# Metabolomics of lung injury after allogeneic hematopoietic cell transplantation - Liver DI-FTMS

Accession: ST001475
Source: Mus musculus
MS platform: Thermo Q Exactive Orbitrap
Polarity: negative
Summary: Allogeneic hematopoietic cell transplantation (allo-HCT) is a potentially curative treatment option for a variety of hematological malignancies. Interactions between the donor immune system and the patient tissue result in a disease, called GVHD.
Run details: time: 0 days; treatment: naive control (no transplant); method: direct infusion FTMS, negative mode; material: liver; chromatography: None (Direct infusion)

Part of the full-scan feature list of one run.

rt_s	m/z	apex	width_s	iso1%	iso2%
58	853.590	7.5e4	296	-	-
58	855.583	6.6e4	48	-	-
64	769.549	1.6e5	32	-	-
64	914.711	6.4e4	38	-	-
75	173.442	8.3e4	38	-	-
85	892.726	1.7e5	43	-	-
85	918.739	1.3e5	108	-	-
85	921.748	9.1e4	205	-	-
91	850.584	1.9e5	48	-	-
91	769.550	1.7e5	86	-	-
91	743.544	7.1e4	97	-	-
107	821.567	5.1e5	27	-	-
107	773.532	1.4e5	38	-	-
112	216.082	8.3e5	65	-	-
112	899.758	7.9e4	54	-	-
112	339.200	6.9e4	48	-	-
118	1074.827	1.2e5	232	-	-
118	1073.833	8.6e4	108	-	-
118	574.452	8.1e4	81	-	-
118	297.153	7.7e4	48	-	-
118	1554.681	7.6e4	135	-	-
118	742.555	7.4e4	43	-	-
123	794.536	9.1e5	65	-	-
123	1086.834	3.3e5	156	22	-
123	1486.809	1.7e5	140	-	-
123	1522.691	9.2e4	194	-	-
123	156.090	8.7e4	183	-	-
123	749.517	8.4e4	75	-	-
123	838.562	7.6e4	54	-	-
128	747.520	2.7e5	92	-	-
128	819.520	2.5e5	92	-	-
128	773.535	1.7e5	70	-	-
128	1153.829	1.0e5	172	-	-
128	812.537	9.2e4	48	-	-
128	1272.818	8.5e4	129	-	-
128	1566.700	8.5e4	205	-	-
128	837.540	8.4e4	86	-	-
128	802.545	8.2e4	54	-	-
128	1590.793	8.1e4	194	-	-
128	868.522	7.8e4	75	-	-
128	870.521	7.8e4	54	-	-
128	752.536	7.7e4	59	-	-
128	752.529	7.6e4	54	-	-
128	803.548	6.8e4	59	-	-
128	661.440	6.6e4	70	-	-
128	1331.826	6.1e4	32	-	-
134	173.442	1.1e5	43	-	-
134	1184.816	9.0e4	145	-	-
134	317.226	8.5e4	119	-	-
134	777.549	7.7e4	97	-	-
134	749.527	7.2e4	54	-	-
139	1186.828	3.4e5	151	-	-
139	1286.822	2.8e5	151	-	-
139	786.853	1.2e5	189	-	-
139	753.538	8.7e4	54	76	-
139	1107.820	8.0e4	124	-	-
139	1450.796	7.8e4	135	-	-
139	277.185	6.9e4	70	-	-
145	1252.820	5.5e5	156	-	-
145	824.574	2.8e5	48	-	-
145	1586.803	1.1e5	167	-	-
145	898.595	9.5e4	86	-	-
145	1053.835	8.9e4	75	-	-
145	497.341	8.8e4	113	-	-
145	821.526	8.5e4	59	-	-
145	1521.697	8.4e4	113	-	-
145	775.541	7.6e4	65	-	-
145	1387.819	6.9e4	59	-	-
150	768.546	2.1e5	38	-	-
150	1553.805	1.3e5	140	-	-
150	1485.801	1.1e5	135	-	-
150	1219.821	9.5e4	118	-	-
150	1174.821	9.1e4	199	-	-
150	1286.704	8.8e4	280	-	-
150	1568.775	8.7e4	248	-	-
150	1388.695	8.2e4	296	-	-
150	1220.713	7.9e4	183	-	-
150	804.551	7.7e4	65	-	-
150	1421.704	7.4e4	172	-	-
150	163.422	7.3e4	118	-	-
155	829.590	8.7e4	259	-	-
155	1268.730	8.1e4	97	-	-
155	1287.825	7.8e4	65	-	-
155	283.265	7.6e4	32	-	-
155	777.559	6.6e4	86	-	-
161	769.532	1.8e5	54	-	-
161	1368.724	6.8e4	145	-	-
161	750.545	6.2e4	48	-	-
161	1385.807	6.0e4	32	-	-
172	1338.795	1.9e5	280	-	-
172	769.550	1.5e5	32	-	-
172	152.312	8.9e4	178	-	-
172	1276.739	8.3e4	129	-	-
172	1322.703	8.1e4	140	-	-
172	974.833	7.7e4	135	-	-
172	1173.827	7.5e4	54	-	-
172	628.481	6.6e4	178	-	-
172	632.503	5.6e4	32	-	-
172	775.553	5.6e4	108	-	-
177	1390.806	1.0e5	226	-	-
